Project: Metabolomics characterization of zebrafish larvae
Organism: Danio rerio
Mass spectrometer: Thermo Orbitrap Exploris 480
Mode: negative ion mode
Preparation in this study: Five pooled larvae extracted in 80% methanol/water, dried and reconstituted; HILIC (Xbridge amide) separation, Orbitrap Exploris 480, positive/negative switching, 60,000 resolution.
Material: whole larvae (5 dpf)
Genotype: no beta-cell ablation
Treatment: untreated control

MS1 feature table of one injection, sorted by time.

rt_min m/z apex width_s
12.88 188.011 7.4e4 23
12.89 305.023 7.2e4 16
12.90 256.236 6.1e4 144
12.91 158.939 2.6e5 27
12.91 185.011 8.1e4 49
12.93 187.010 5.7e5 41
12.93 96.970 4.3e5 17
12.93 143.916 3.5e5 27
12.93 185.963 1.7e5 52
12.93 186.008 1.2e5 49
12.93 315.938 7.6e4 28
12.94 85.004 2.7e5 5
12.94 273.891 2.2e5 40
12.94 135.045 8.6e4 38
12.96 272.883 3.5e5 39
12.96 273.883 7.2e4 8
12.98 189.007 9.3e4 41
12.99 96.970 4.0e5 2
12.99 192.911 1.2e5 23
13.01 75.009 2.8e5 3
13.01 92.012 9.5e4 2
13.01 72.993 5.9e4 3
13.10 126.965 2.0e5 8
13.10 135.043 6.3e4 175
13.18 126.965 2.2e5 3
13.18 93.021 1.2e5 18
13.18 80.002 6.2e4 5
13.25 126.965 2.2e5 9
13.35 120.032 2.4e5 12
13.35 80.002 6.5e4 11
13.41 93.021 8.2e4 4
13.43 126.965 2.5e5 23
13.60 93.021 9.1e4 15
13.60 80.002 5.6e4 10
13.85 126.965 2.8e5 7
13.86 93.021 8.1e4 14
14.01 126.965 3.0e5 15
14.01 120.032 2.2e5 36
14.01 147.959 1.2e5 40
14.01 80.002 7.0e4 11
14.01 202.069 5.5e4 55
14.09 93.021 8.8e4 8
14.10 121.016 5.6e4 40
14.11 120.032 1.8e5 12
14.18 93.021 8.8e4 10
14.18 80.002 5.7e4 5
14.30 120.032 1.6e5 8
14.32 126.965 2.6e5 16
14.35 93.021 7.5e4 6
14.44 120.032 2.0e5 5
14.44 147.959 1.2e5 21
14.54 93.021 8.4e4 19
14.54 80.002 5.9e4 20
14.61 126.965 3.1e5 28
14.61 120.032 2.2e5 23
14.61 147.959 1.3e5 46
14.61 121.016 5.8e4 38
14.76 93.021 8.4e4 22
14.76 80.002 6.2e4 17
14.92 120.032 1.8e5 7
14.95 126.965 2.7e5 7
15.02 126.965 3.2e5 9
15.02 120.032 1.8e5 9
15.02 93.021 8.3e4 5
15.10 93.021 8.7e4 3
15.17 93.021 8.5e4 4
15.19 126.965 3.3e5 7
15.19 80.002 6.3e4 5
15.27 126.965 3.4e5 4
15.27 120.032 2.5e5 19
15.27 93.021 9.4e4 6
15.44 126.965 2.8e5 9
15.60 120.032 2.3e5 26
15.60 80.002 7.3e4 9
15.60 121.016 5.9e4 33
15.85 126.965 3.9e5 25
15.93 126.965 3.4e5 4
15.94 120.032 2.3e5 8
15.94 147.959 1.5e5 60
15.94 93.021 1.1e5 10
15.94 80.002 7.3e4 29
15.94 121.016 6.6e4 43
16.05 126.965 3.0e5 9
16.07 120.032 1.6e5 6
16.18 126.965 3.1e5 8
16.18 120.032 2.2e5 26
16.18 93.021 8.6e4 26
16.18 80.002 6.1e4 15
16.31 126.965 2.9e5 9
16.38 80.002 5.9e4 5
16.43 147.959 1.0e5 16
16.52 126.965 3.4e5 12
16.52 80.002 5.8e4 8
16.60 126.965 3.2e5 10
16.60 93.021 1.0e5 12
16.60 80.002 7.5e4 9
16.62 120.032 2.1e5 21
16.93 126.965 2.9e5 9
16.93 120.032 2.2e5 7
16.93 80.002 6.8e4 9
